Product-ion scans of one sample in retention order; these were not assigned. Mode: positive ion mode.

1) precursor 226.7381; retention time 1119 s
209.1157;100 191.1430;48

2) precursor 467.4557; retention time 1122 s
240.1933;100 228.2167;63 449.4649;54 450.4905;22 431.4178;15 407.3614;10 104.1364;7 421.4672;6 409.3921;5 403.4482;5 393.2980;4

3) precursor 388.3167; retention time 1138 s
371.2746;100 370.2508;73 343.2005;29 265.0052;23 328.3092;22 346.2587;18 332.2707;16 347.2747;13 380.2556;12 269.3192;12 372.3579;11 360.3748;11 352.3271;8 325.2654;7 264.3223;7 342.2122;6 270.1169;6 379.4105;5 330.3271;5 327.1304;5 329.1672;5 162.1116;4 135.0157;4 283.2959;4 235.2844;4

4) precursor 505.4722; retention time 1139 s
446.2749;100 174.1270;22 163.0154;20 447.2719;18 483.0605;13 376.1721;13 268.0155;12 141.0231;12 339.9590;11 205.7697;11 470.3711;11

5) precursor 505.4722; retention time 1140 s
488.4153;100 278.3047;54 487.4614;53 446.3524;24 447.4495;22 445.3746;20 393.1238;8 243.1898;7 405.6786;6 228.2709;6 463.3858;6 296.6827;5 175.1372;5 462.3856;5 363.3842;5 351.4179;5 477.3656;5 470.5016;4

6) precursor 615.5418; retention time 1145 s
503.4429;100 476.4445;34 504.4640;19 502.4367;14 460.4648;7 477.5330;6 364.3521;4 140.0576;4

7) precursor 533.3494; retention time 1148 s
392.2805;100 488.4055;38 515.5463;29 391.4010;16 432.4069;15 524.8055;11 516.5449;9 473.5346;9 501.3232;7 487.2551;6 431.4416;5 470.4362;5

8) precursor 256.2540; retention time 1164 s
239.1765;100 221.1777;51 238.1979;16 220.2008;9 219.1958;7

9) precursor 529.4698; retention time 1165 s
512.4587;100 511.6067;95 389.4269;79 402.1638;69 403.9394;44 441.3322;29 252.1933;26 470.2891;23 469.3441;23 471.4223;23 388.4340;21 354.2971;21 483.1943;21 455.3824;19 276.2035;19 520.9614;19 484.3206;19 436.0992;18 385.3432;17 442.4740;16 390.8046;13 201.1302;13 443.3222;12 420.7552;12 473.3697;11 381.3139;10 289.3349;9 472.4674;9 417.4577;9 485.2786;8 403.1821;8 200.1993;8 386.2923;8 456.2045;8 486.5098;8 326.2757;8

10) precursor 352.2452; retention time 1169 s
334.3450;100 335.3590;92 292.2628;31 306.2966;28 194.0639;27 165.1746;15 316.3125;14 317.3894;11 310.1840;9 193.1729;9 270.2941;8 210.1317;8 293.2255;7 324.3511;7 238.1701;7 265.1575;6 296.2858;5

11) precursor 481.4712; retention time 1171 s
254.2487;100 340.3499;62 228.2173;49 463.3819;12 339.3357;7

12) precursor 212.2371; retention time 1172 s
195.1005;100 177.1028;42 142.0915;4

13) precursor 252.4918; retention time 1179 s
235.1588;100 217.1712;50 236.1178;12 234.2427;11 193.1198;7 137.0609;6 211.0436;5 151.1185;5 218.2076;4

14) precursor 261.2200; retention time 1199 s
243.1944;100 163.0870;17 149.0483;15 177.1132;9 135.0136;8 121.0305;6 161.0629;6 233.1714;6 173.1275;5 147.1550;5 175.1235;4

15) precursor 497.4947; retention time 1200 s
184.0732;100 104.1067;39 185.0768;26 244.9418;20 242.9447;14 243.9412;10 105.1101;9 479.3320;9 441.2165;5 243.2511;4

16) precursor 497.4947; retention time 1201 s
479.3441;100 255.2304;82 254.2164;45 243.2328;43 256.2238;42 242.2585;23 183.9996;19 244.1894;17 437.3663;15 480.3689;10 185.0675;7 409.3109;5

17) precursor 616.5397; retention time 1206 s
503.4752;100 504.4809;99 476.4589;29 477.4344;24 462.5309;9 461.5564;8 475.5026;8 505.4867;6 599.4838;6

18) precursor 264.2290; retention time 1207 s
246.1991;100 176.1778;24 194.1832;20 180.2182;15 166.1710;14 242.9865;14 222.2030;11 208.1732;10 175.2005;10 172.0616;9 136.0248;8 247.2208;8 236.1501;8 150.0781;6 71.0891;5 149.1014;5 162.0635;5 121.1347;5 194.7960;5 147.8602;5 124.0860;5 164.0906;4 81.0597;4

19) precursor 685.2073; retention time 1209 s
342.0179;100 341.0173;97 221.0840;74 149.0447;72 359.0284;70 225.0429;64 360.0287;60 285.0092;40 281.0512;35 286.0082;28 401.9853;26 299.0607;25 226.0426;25 222.0840;24 147.0656;24 266.9984;23 355.0692;23 239.0951;22 400.9828;19 356.0697;19 300.0614;16 267.9998;15 282.0514;15 324.9872;15 325.9863;14 207.0311;13 150.0435;12 240.0930;11 167.0552;10 208.0303;8 209.0101;7 223.0637;7 453.3927;6 420.0004;6 92.0567;5 396.3836;5

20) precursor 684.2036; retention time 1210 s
341.0174;100 359.0281;73 355.0696;66 221.0842;44 429.0882;39 149.0448;24 225.0428;24 285.0095;19 281.0509;17 400.9832;16 239.0952;13 299.0606;11 207.0322;8 266.9990;8 147.0656;7 223.0635;7 475.0022;6

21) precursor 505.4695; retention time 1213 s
471.4216;100 184.0733;63 488.4494;55 264.2296;37 149.1332;30 446.3654;29 106.0382;26 199.9579;25 179.9409;24 215.1816;24 91.8888;24 257.1827;23

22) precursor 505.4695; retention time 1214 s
264.2193;100 488.4309;32 487.4747;20 446.2712;8 470.5563;8 445.2314;6 252.1732;6

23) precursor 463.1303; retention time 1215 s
128.9536;100 109.1004;93 156.0209;51

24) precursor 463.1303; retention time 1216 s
445.4528;100 446.3641;53 444.4081;32 403.3501;27 420.2982;13 405.3186;13 389.3361;10 454.9946;10 363.3474;10 209.1561;9 255.0952;9 427.4656;8 375.2818;8 295.2641;7 407.3430;7 123.0822;7 431.3294;7 357.1149;6 393.3175;5 139.0632;5 454.3905;4 433.2362;4 261.0031;4 408.1557;4

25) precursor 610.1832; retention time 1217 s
355.0696;100 221.0841;39 285.0095;34 281.0510;25 400.9840;22 149.0448;19 299.0616;18 266.9988;17 239.0948;14 415.0359;8 147.0656;6 418.9956;6 344.9759;5

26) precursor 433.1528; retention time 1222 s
377.0839;100 433.1488;78 335.1553;70 320.9998;27 279.0715;25 271.1366;10 215.0815;9 244.9481;8 416.3744;6 223.0008;6

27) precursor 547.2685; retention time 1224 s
491.3528;100 529.5728;65 530.5433;50 293.2857;28 292.2675;19 490.0843;17 487.4665;15 511.5110;14 459.4628;14 528.6228;11 503.3675;10 519.4868;10 471.4467;10 501.5973;9 485.5233;9 532.5470;8 447.4696;7 484.4123;7 417.4713;6 499.8725;6 305.2931;6 515.8155;5 415.2761;5 399.2826;5 538.6584;5 221.1099;5 470.2015;5 353.4189;5 231.1035;4 331.3954;4 453.0074;4

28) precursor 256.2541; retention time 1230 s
239.2040;100 221.1922;54 238.2440;14 220.2192;7 219.1864;7

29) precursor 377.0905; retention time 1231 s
321.0163;100 279.0657;11 359.2892;5

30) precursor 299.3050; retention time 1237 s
233.0123;100 199.8049;98 151.1227;85

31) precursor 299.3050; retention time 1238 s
281.2843;100 282.2570;28 267.2295;20 271.3400;20 243.2644;11 283.0868;11 285.3435;9 187.1813;8 217.0926;8 227.2057;8 257.2447;8 211.1515;7 199.1227;7 239.2780;6 220.7560;6 141.1003;6 138.0450;6 201.1796;5 215.2181;5 263.2513;5 264.2729;5 170.9979;4 229.1895;4 225.1410;4 254.2438;4

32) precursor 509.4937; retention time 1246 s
368.2874;100 184.0731;26 367.2849;8 159.8440;4 163.1488;4

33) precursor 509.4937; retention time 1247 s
368.3240;100 255.2308;57 254.2389;40 256.3035;39 492.4072;24 491.3879;20 367.3472;13 449.4080;12 422.3899;11 184.0460;8 421.4634;7 327.2970;5 464.2028;5 453.3828;5 446.3982;5 388.4496;5 463.5512;4

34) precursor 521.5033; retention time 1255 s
280.2664;100 263.2388;13 242.2579;12 503.7214;6 245.2551;5

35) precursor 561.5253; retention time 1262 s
281.2552;100 282.2438;54 280.2661;53 264.2065;13 263.2100;8 265.2258;7 245.2090;5 246.2094;5

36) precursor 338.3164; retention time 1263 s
172.0066;100 186.0215;61 226.0525;33 95.0850;30 310.0294;20 285.9550;20 123.0852;20

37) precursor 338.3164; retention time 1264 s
320.3923;100 321.3780;87 282.2658;24 212.0089;22 302.3782;22 254.1752;21 296.3011;19 240.2226;18 186.1150;16 226.1512;15 268.2975;13 278.3116;12 265.2206;12 303.3294;12 242.1242;11 239.1172;11 228.1715;11 281.1980;10 280.2643;8 214.1217;8 256.2021;8 216.2091;7 297.2429;7 304.3138;7 251.1276;7 310.3759;7 222.2538;7 293.3411;6 306.0582;6 209.2510;5 172.1287;5 264.1679;5 198.0982;5 151.1890;5 250.2443;5 154.1685;4

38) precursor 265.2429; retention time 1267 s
247.2622;100 246.2604;60 245.2367;13 124.0779;11 150.1010;11 109.0609;10 164.1303;10 110.1084;10 123.0723;9 151.1291;9 163.1181;8 95.0676;8 149.1012;8 152.1104;8 137.1154;7 166.1378;7 165.1329;7 96.1341;7 138.1428;6 176.1328;6 135.0287;6 191.1915;6 190.1609;6 162.1145;5 136.1441;5 122.0887;5 82.0366;5 121.0550;5 177.1526;5 167.1913;4

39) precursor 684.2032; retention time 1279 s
341.0175;100 355.0698;89 429.0880;85 359.0283;70 221.0842;49 225.0428;23 149.0446;20 281.0510;17 239.0948;16 400.9831;12 299.0614;12 285.0099;12 207.0323;9 475.0032;8 223.0639;6 295.1024;6 147.0656;6 489.0536;6 415.0366;5 266.9989;5 418.9924;4

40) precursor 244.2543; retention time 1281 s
175.1160;100 161.1371;94 189.1549;78 147.1390;57 163.0759;54 149.0859;38 217.2387;32 135.0822;31 133.0938;29 121.0614;27 203.1752;25 151.1603;16 109.0717;14 123.0983;10 119.0833;9 81.1101;8 137.0959;8 107.1110;8 93.1095;5 67.0850;4 105.0953;4 203.9343;4

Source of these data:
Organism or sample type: Homo sapiens
Instrument: LTQ Orbitrap Velos
Treatment: MERS-CoV delta16 mutant infection
Material: Calu-3 2B4 cells
Time: 12 hours
Method: lipidomics, positive mode
Dataset: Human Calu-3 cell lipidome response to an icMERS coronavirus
